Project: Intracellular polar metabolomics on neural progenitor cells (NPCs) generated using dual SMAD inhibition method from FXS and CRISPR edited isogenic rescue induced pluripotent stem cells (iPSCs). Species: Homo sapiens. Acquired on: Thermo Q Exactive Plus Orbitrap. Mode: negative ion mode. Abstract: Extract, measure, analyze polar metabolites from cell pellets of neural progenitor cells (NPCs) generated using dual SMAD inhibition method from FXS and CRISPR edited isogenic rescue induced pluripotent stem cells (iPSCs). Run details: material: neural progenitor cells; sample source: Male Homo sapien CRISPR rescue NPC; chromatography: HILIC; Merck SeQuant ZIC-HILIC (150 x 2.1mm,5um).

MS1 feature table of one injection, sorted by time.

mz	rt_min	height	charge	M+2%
543.935	9.98	1.5e5	-	-
90.970	10.00	6.6e5	-	-
272.000	10.00	3.5e5	-	-
152.001	10.00	3.4e5	-	-
573.964	10.00	3.1e5	1	20
528.459	10.00	2.5e5	1	-
549.940	10.00	1.3e5	1	-
75.993	10.00	1.3e5	-	-
125.043	10.00	9.5e4	-	-
189.051	10.02	2.2e5	-	-
214.073	10.02	2.2e5	-	-
480.972	10.02	2.0e5	1	-
156.056	10.02	1.3e5	-	-
76.990	10.02	1.2e5	-	-
124.006	10.02	9.8e4	-	-
561.947	10.02	9.6e4	-	-
137.071	10.02	8.7e4	-	-
289.116	10.03	4.7e5	1	-
567.938	10.03	9.0e4	-	-
527.917	10.03	7.5e4	-	-
364.082	10.05	2.2e5	-	-
139.006	10.05	1.3e5	-	-
308.978	10.05	1.3e5	-	-
158.925	10.05	1.1e5	-	-
317.099	10.05	1.1e5	-	-
211.001	10.05	1.1e5	-	-
119.060	10.05	9.7e4	-	-
171.077	10.05	8.5e4	-	-
143.070	10.05	8.3e4	-	-
583.965	10.05	8.7e4	-	-
91.029	10.07	8.0e5	-	-
130.040	10.07	7.1e5	-	-
118.040	10.07	6.1e5	-	-
137.035	10.07	2.2e5	-	-
146.035	10.07	1.9e5	-	-
135.055	10.07	1.8e5	-	-
164.046	10.07	1.7e5	-	-
98.035	10.07	1.7e5	-	-
188.057	10.07	1.6e5	-	-
108.038	10.07	1.6e5	-	-
